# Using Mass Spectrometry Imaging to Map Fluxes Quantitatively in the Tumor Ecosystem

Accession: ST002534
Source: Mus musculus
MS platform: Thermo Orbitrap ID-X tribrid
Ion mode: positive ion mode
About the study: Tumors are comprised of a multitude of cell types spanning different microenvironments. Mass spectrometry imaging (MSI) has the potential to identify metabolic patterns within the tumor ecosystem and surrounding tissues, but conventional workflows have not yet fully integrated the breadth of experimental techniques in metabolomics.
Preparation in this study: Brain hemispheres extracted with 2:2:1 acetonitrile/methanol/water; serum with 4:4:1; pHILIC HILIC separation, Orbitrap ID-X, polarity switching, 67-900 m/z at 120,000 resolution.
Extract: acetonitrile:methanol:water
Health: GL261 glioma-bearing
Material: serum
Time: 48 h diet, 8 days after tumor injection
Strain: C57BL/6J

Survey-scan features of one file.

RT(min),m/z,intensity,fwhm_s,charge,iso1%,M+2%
13.66,220.935,8.5e5,39,-,-,-
13.69,242.917,6.6e5,34,1,1,1
13.69,264.899,5.2e5,30,-,-,-
13.73,128.953,2.2e7,6,-,-,-
13.73,286.881,3.6e5,30,-,-,-
13.76,128.953,3.2e7,18,-,-,-
13.80,128.950,2.2e5,14,-,-,-
13.83,128.956,2.4e5,14,-,-,-
13.86,234.918,9.5e6,16,1,2,1
13.86,274.910,9.1e6,19,1,2,1
13.86,340.882,5.5e6,19,1,3,2
13.86,168.946,4.4e6,19,1,1,1
13.86,380.875,2.2e6,17,1,3,2
13.86,446.846,1.2e6,17,1,4,3
13.86,424.864,1.1e6,17,1,4,2
13.86,318.900,6.9e5,19,1,3,2
13.86,402.882,6.8e5,17,1,4,2
13.86,208.939,6.3e5,19,1,1,1
13.86,486.865,4.7e5,17,1,5,2
13.86,570.847,4.4e5,17,1,9,4
13.86,508.847,3.7e5,17,1,5,4
13.86,654.829,3.2e5,17,1,10,5
13.86,592.829,2.8e5,17,1,8,4
13.86,486.839,2.6e5,17,1,5,-
13.86,530.829,2.5e5,17,1,6,-
13.86,716.830,2.5e5,14,1,10,4
13.86,676.812,2.3e5,14,1,8,4
13.86,632.848,2.3e5,17,1,10,3
13.86,552.811,1.8e5,17,1,6,-
13.86,800.812,1.7e5,17,1,11,-
13.90,128.953,3.1e7,15,1,1,1
14.04,144.927,8.7e5,7,-,-,-
14.04,250.892,3.4e5,11,-,-,-
14.04,290.884,2.5e5,11,-,-,-
14.08,122.096,7.1e5,18,-,-,-
14.08,198.953,6.2e5,15,1,1,-
14.08,184.920,1.8e5,11,-,-,-
14.11,144.928,1.3e6,9,-,-,-
14.15,160.901,5.5e5,14,-,-,-
14.23,176.875,2.7e5,14,-,-,-
14.34,198.953,3.2e5,14,-,-,-
14.34,158.961,2.2e5,20,-,-,-
14.42,144.982,7.9e5,25,-,-,-
14.57,176.971,3.4e6,32,-,-,-
14.57,198.953,5.3e5,14,-,-,-
14.57,124.087,1.7e5,25,-,-,-
14.60,259.966,2.0e5,111,-,-,-
14.94,144.982,1.1e6,11,-,-,-
14.94,122.096,7.4e5,29,-,-,-
15.02,144.982,1.1e6,9,-,-,-
15.17,122.096,7.9e5,30,-,-,-
15.47,144.982,1.1e6,11,-,-,-
15.66,122.096,7.9e5,25,-,-,-
15.77,124.087,2.1e5,72,-,-,-
